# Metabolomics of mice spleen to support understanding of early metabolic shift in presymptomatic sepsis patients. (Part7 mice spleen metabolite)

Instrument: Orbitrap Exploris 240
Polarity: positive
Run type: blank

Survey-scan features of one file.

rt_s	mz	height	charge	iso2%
626	503.799	6.5e4	-	-
626	267.231	7.4e4	-	-
626	284.267	7.1e4	-	-
627	183.138	8.9e4	-	-
627	143.070	8.0e4	-	-
627	199.126	7.8e4	-	-
627	619.527	7.5e4	-	-
627	172.170	7.2e4	-	-
627	291.195	6.7e4	-	-
628	449.254	3.5e5	1	-
628	371.101	2.5e5	-	-
628	487.210	2.4e5	-	-
628	87.084	1.8e5	-	-
628	347.316	1.7e5	-	-
628	246.178	6.9e4	-	-
628	158.962	6.1e4	-	-
628	177.956	6.0e4	-	-
628	200.165	5.8e4	-	-
628	444.299	3.6e5	-	-
628	631.393	9.6e4	-	-
628	479.371	7.6e4	-	-
628	350.327	7.5e4	-	-
628	760.463	7.1e4	-	-
628	135.969	6.7e4	-	-
628	207.174	5.4e4	-	-
629	776.573	1.2e5	-	-
629	472.781	8.5e4	-	-
629	255.158	8.2e4	-	-
629	230.183	7.8e4	-	-
629	269.174	7.5e4	-	-
629	399.347	7.1e4	-	-
629	185.154	6.7e4	-	-
629	315.253	6.6e4	-	-
629	672.411	5.6e4	-	-
629	125.032	7.8e4	-	-
629	518.812	7.4e4	-	-
629	653.407	6.0e4	-	-
630	103.050	9.0e4	-	-
630	193.122	7.6e4	-	-
630	144.102	6.3e4	-	-
630	103.075	6.3e4	-	-
631	505.390	1.8e5	-	-
631	733.550	8.9e4	-	-
631	557.348	7.8e4	-	-
631	716.437	7.5e4	-	-
631	511.328	6.6e4	-	-
631	143.107	6.5e4	-	-
631	337.932	5.6e4	-	-
631	314.269	1.8e5	-	-
631	415.211	8.0e4	-	-
631	139.075	7.5e4	-	-
631	347.125	6.5e4	-	-
631	196.126	5.8e4	-	-
632	688.521	3.1e5	1	-
632	139.112	8.0e4	-	-
632	163.075	6.6e4	-	-
632	365.303	5.8e4	-	-
633	88.022	7.6e4	-	-
633	253.143	6.7e4	-	-
633	320.921	5.7e4	-	-
633	75.811	5.5e4	-	-
633	279.232	1.5e5	-	-
633	213.185	8.9e4	-	-
633	193.159	7.1e4	-	-
634	645.499	1.4e5	-	-
634	564.359	8.4e4	-	-
634	183.138	8.3e4	-	-
634	469.296	6.7e4	-	-
634	184.133	6.3e4	-	-
635	694.496	1.5e5	-	-
635	434.852	7.6e4	-	-
635	570.458	6.7e4	-	-
635	503.799	6.4e4	-	-
635	515.263	3.6e5	1	-
635	531.236	1.4e5	-	-
635	391.342	9.5e4	-	-
635	507.793	7.8e4	-	-
635	197.117	6.6e4	-	-
635	285.279	6.6e4	-	-
635	528.767	6.3e4	-	-
636	250.086	3.3e5	-	-
636	493.281	2.7e5	1	-
636	362.212	2.1e5	-	-
636	241.216	1.8e5	-	-
636	384.193	1.4e5	-	-
636	413.324	1.0e5	-	-
636	113.096	7.3e4	-	-
636	670.233	6.1e4	-	-
636	521.773	6.0e4	-	-
636	440.268	6.0e4	-	-
637	513.418	1.8e5	-	-
637	457.400	1.0e5	-	-
637	572.453	1.0e5	-	-
637	109.065	9.2e4	-	-
637	463.343	8.5e4	-	-
637	455.287	7.4e4	-	-
637	223.206	7.2e4	-	-
637	571.429	6.8e4	-	-
637	244.227	6.3e4	-	-
637	132.102	6.1e4	-	-
637	135.080	9.8e4	-	-
637	535.335	9.1e4	-	-
637	517.778	8.0e4	-	-
637	174.962	7.7e4	-	-
637	315.134	7.6e4	-	-
637	446.802	6.7e4	-	-
638	189.112	1.3e5	-	-
638	441.330	1.2e5	-	-
638	771.477	8.2e4	-	-
638	649.303	7.8e4	-	-
638	142.123	7.7e4	-	-
638	67.054	6.5e4	-	-
638	229.143	6.1e4	-	-
638	281.210	5.4e4	-	-
639	325.235	4.0e5	-	-
639	173.117	2.8e5	-	-
639	188.128	2.4e5	-	-
639	328.321	6.9e4	-	-
639	163.075	6.8e4	-	-
639	210.110	6.6e4	-	-
639	187.096	6.6e4	-	-
639	303.253	2.1e5	-	-
639	352.246	1.1e5	-	-
639	187.133	9.6e4	-	-
639	111.080	7.8e4	-	-
639	119.086	7.4e4	-	-
639	85.101	7.2e4	-	-
639	207.174	6.7e4	-	-
639	454.767	5.9e4	-	-
640	237.221	8.1e4	-	-
640	135.102	8.1e4	-	-
640	326.146	7.4e4	-	-
640	499.816	6.9e4	-	-
640	253.180	6.5e4	-	-
640	233.175	6.3e4	-	-
641	491.309	8.5e4	-	-
641	153.127	6.7e4	-	-
641	155.118	6.0e4	-	-
641	281.912	7.9e4	-	-
641	318.264	7.8e4	-	-
641	308.279	7.1e4	-	-
641	98.079	7.0e4	-	-
642	727.450	2.4e5	2	-
642	732.547	1.9e5	1	-
642	749.464	1.5e5	2	-
642	587.868	8.7e4	-	-
642	397.271	6.9e4	-	-
642	193.970	6.4e4	-	-
643	457.350	1.2e5	-	-
643	225.185	9.9e4	-	-
643	354.270	8.4e4	-	-
643	705.437	2.9e5	2	-
643	261.221	1.8e5	-	-
643	559.288	1.5e5	-	-
643	434.852	8.5e4	-	-
643	564.359	7.7e4	-	-
643	127.075	7.3e4	-	-
643	199.133	7.2e4	-	-
643	402.358	6.8e4	-	-
644	368.425	3.4e5	-	-
644	401.337	1.7e5	-	-
644	689.524	1.3e5	-	-
644	86.060	9.3e4	-	-
644	197.117	6.8e4	-	-
645	99.080	8.0e4	-	-
645	267.231	7.2e4	-	-
645	644.494	3.9e5	-	-
645	683.424	3.8e5	2	-
645	129.055	8.7e4	-	-
645	287.149	8.1e4	-	-
645	88.022	7.6e4	-	-
645	70.073	7.1e4	-	-
645	187.096	6.3e4	-	-
646	149.961	7.8e4	-	-
647	243.195	7.9e4	-	-
647	253.142	6.9e4	-	-
647	253.180	7.8e4	-	-
648	483.377	1.0e5	-	-
648	213.185	7.7e4	-	-
648	73.969	5.0e4	-	-
649	503.887	1.8e5	-	-
649	369.428	1.1e5	-	-
649	319.284	8.7e4	-	-
649	144.066	8.2e4	-	-
649	760.542	8.2e4	-	-
649	415.211	7.0e4	-	-
649	337.330	1.0e5	-	-
649	609.881	7.5e4	-	-
649	284.267	7.5e4	-	-
650	576.378	3.5e5	-	-
650	174.962	8.8e4	-	-
650	195.101	6.8e4	-	-
650	177.956	6.6e4	-	-
651	507.369	9.8e4	-	-
651	347.125	6.7e4	-	-
651	141.001	5.7e4	-	-
651	281.247	1.5e5	-	-
651	485.356	1.4e5	2	-
651	213.160	1.1e5	-	-
651	365.303	8.9e4	-	-
651	193.122	7.7e4	-	-
651	139.112	7.7e4	-	-
651	197.117	6.5e4	-	-
651	624.443	6.4e4	-	-
651	132.102	6.1e4	-	-
651	326.146	5.6e4	-	-
652	336.326	3.5e5	-	-
652	358.308	1.0e5	-	-
652	679.341	8.8e4	-	-
652	86.060	7.4e4	-	-
652	135.969	6.8e4	-	-
653	424.363	3.3e5	-	-
653	602.430	8.0e4	-	-
653	148.097	6.0e4	-	-
653	380.337	1.5e5	-	-
653	463.343	1.5e5	-	-
653	684.297	1.3e5	-	-
653	672.489	1.3e5	-	-
653	631.393	1.1e5	-	-
653	267.195	1.0e5	-	-
653	103.075	6.9e4	-	-
653	144.102	5.9e4	-	-
653	336.311	5.7e4	-	-
654	804.490	9.1e4	-	-
654	291.232	8.3e4	-	-
654	579.361	6.6e4	-	-
655	504.389	9.7e4	-	-
655	135.117	8.2e4	-	-
655	246.862	7.8e4	-	-
655	225.185	7.2e4	-	-
655	653.406	6.5e4	-	-
655	455.288	6.5e4	-	-
655	153.127	6.2e4	-	-
655	355.287	5.5e4	-	-
655	158.118	5.2e4	-	-
655	137.096	9.4e4	-	-
655	580.417	8.0e4	-	-
655	702.536	7.8e4	-	-
655	139.075	7.5e4	-	-
655	199.126	7.5e4	-	-
655	206.988	6.5e4	-	-
655	337.272	6.5e4	-	-
656	628.463	2.0e5	1	-
656	441.330	1.6e5	-	-
656	820.599	1.0e5	-	-
656	343.296	5.7e4	-	-
657	620.404	2.6e5	-	-
657	684.203	7.1e4	-	-
657	96.044	6.8e4	-	-
657	111.080	6.6e4	-	-
657	184.144	6.1e4	-	-
657	399.359	4.2e5	1	-
657	421.340	1.1e5	-	-
657	461.363	9.7e4	-	-
657	535.335	9.1e4	-	-
657	109.065	8.0e4	-	-
657	75.811	7.0e4	-	-
657	472.780	6.7e4	-	-
658	397.304	1.0e5	-	-
658	89.085	8.5e4	-	-
658	601.374	7.0e4	-	-
658	245.051	6.0e4	-	-
658	632.277	5.9e4	-	-
658	776.573	1.7e5	-	-
658	481.817	8.0e4	-	-
658	313.310	7.9e4	-	-
658	253.180	7.3e4	-	-
658	467.301	6.7e4	-	-
659	468.290	1.4e5	-	-
659	536.390	1.0e5	-	-
659	514.377	9.2e4	-	-
659	163.075	7.8e4	-	-
660	289.274	1.9e5	-	-
660	558.403	8.2e4	-	-
660	619.527	7.9e4	-	-
660	495.224	6.6e4	-	-
660	732.547	2.9e5	1	-
660	540.411	2.0e5	-	-
660	492.364	1.1e5	-	-
660	285.298	8.6e4	-	-
660	446.802	7.0e4	-	-
661	469.295	1.1e5	-	-
661	148.097	7.2e4	-	-
661	190.988	6.0e4	-	-
661	593.442	5.3e4	-	-
662	688.521	4.2e5	1	-
662	255.232	3.7e5	-	-
662	237.221	2.0e5	-	-
662	664.427	1.3e5	-	-
662	470.351	9.7e4	-	-
662	242.248	9.4e4	-	-
662	213.185	7.8e4	-	-
662	152.969	6.2e4	-	-
662	503.799	6.0e4	-	-
662	584.473	2.1e5	1	-
662	760.542	7.8e4	-	-
662	229.143	5.1e4	-	-
663	952.578	2.1e5	1	-
663	183.174	6.8e4	-	-
663	143.070	6.5e4	-	-
664	485.306	3.5e5	-	-
664	716.516	1.3e5	-	-
664	167.034	8.5e4	-	-
664	109.065	8.5e4	-	-
664	354.270	8.4e4	-	-
664	287.269	7.2e4	-	-
664	496.385	1.7e5	-	-
664	113.132	1.2e5	-	-
664	85.101	7.9e4	-	-
665	908.551	3.2e5	1	-
665	496.340	8.2e4	-	-
665	88.022	7.0e4	-	-
665	244.191	6.1e4	-	-
666	463.293	1.3e5	2	-
666	103.050	7.1e4	-	-
666	359.243	7.0e4	-	-
666	619.527	6.9e4	-	-
666	187.133	6.9e4	-	-
666	282.204	6.1e4	-	-
666	312.363	2.1e5	-	-
666	708.456	1.3e5	-	-
666	628.500	9.2e4	-	-
666	199.133	7.8e4	-	-
666	246.178	6.2e4	-	-
667	71.086	2.7e5	-	-
667	452.358	1.0e5	-	-
667	131.070	7.4e4	-	-
667	472.780	6.9e4	-	-
667	206.988	6.3e4	-	-
667	153.127	5.9e4	-	-
668	358.368	2.4e5	-	-
668	377.326	7.7e4	-	-
668	132.102	6.5e4	-	-
668	230.890	6.3e4	-	-
668	429.240	1.9e5	-	-
668	114.055	6.5e4	-	-
668	225.185	5.9e4	-	-
669	628.463	2.4e5	-	-
669	684.205	9.1e4	-	-
669	579.361	7.9e4	-	-
669	528.768	7.6e4	-	-
669	185.154	6.6e4	-	-
669	106.086	6.0e4	-	-
669	361.222	6.0e4	-	-
669	177.956	5.7e4	-	-
670	699.267	3.1e5	-	-
670	477.301	1.0e5	-	-
670	352.321	9.7e4	-	-
670	422.327	9.0e4	-	-
670	286.274	8.4e4	-	-
670	326.147	7.1e4	-	-
670	213.185	6.7e4	-	-
670	207.174	6.4e4	-	-
670	661.312	2.7e5	-	-
670	469.329	9.8e4	-	-
670	306.300	7.7e4	-	-
670	565.855	7.1e4	-	-
670	670.233	6.0e4	-	-
671	292.285	3.4e5	-	-
671	297.241	2.2e5	-	-
671	127.112	6.8e4	-	-
672	637.305	2.6e5	1	-
672	584.437	2.3e5	-	-
672	675.261	1.7e5	-	-
672	415.211	7.9e4	-	-
672	143.107	6.6e4	-	-
672	659.287	3.3e5	-	-
672	512.316	1.2e5	-	-
672	407.337	1.1e5	-	-
672	513.322	1.1e5	-	-
672	491.309	8.1e4	-	-
672	85.101	7.5e4	-	-
672	246.178	6.8e4	-	-
672	215.126	6.7e4	-	-
672	218.211	5.6e4	-	-
673	564.359	8.8e4	-	-
673	609.881	7.4e4	-	-
673	760.462	7.3e4	-	-
674	389.306	1.3e5	-	-
674	359.243	8.7e4	-	-
674	631.392	7.0e4	-	-
674	103.075	7.0e4	-	-
674	341.267	6.5e4	-	-
674	285.206	6.8e4	-	-
675	144.066	8.6e4	-	-
675	216.085	6.3e4	-	-
675	150.112	6.2e4	-	-
676	732.447	3.6e5	1	-
676	267.231	7.7e4	-	-
676	89.085	7.6e4	-	-
676	148.097	6.0e4	-	-
676	452.395	6.0e4	-	-
676	309.240	1.3e5	-	-
676	470.351	8.2e4	-	-
676	716.437	7.5e4	-	-
676	243.195	7.3e4	-	-
676	113.096	6.6e4	-	-
676	608.385	5.6e4	-	-
677	269.248	3.7e5	-	-
677	448.839	7.7e4	-	-
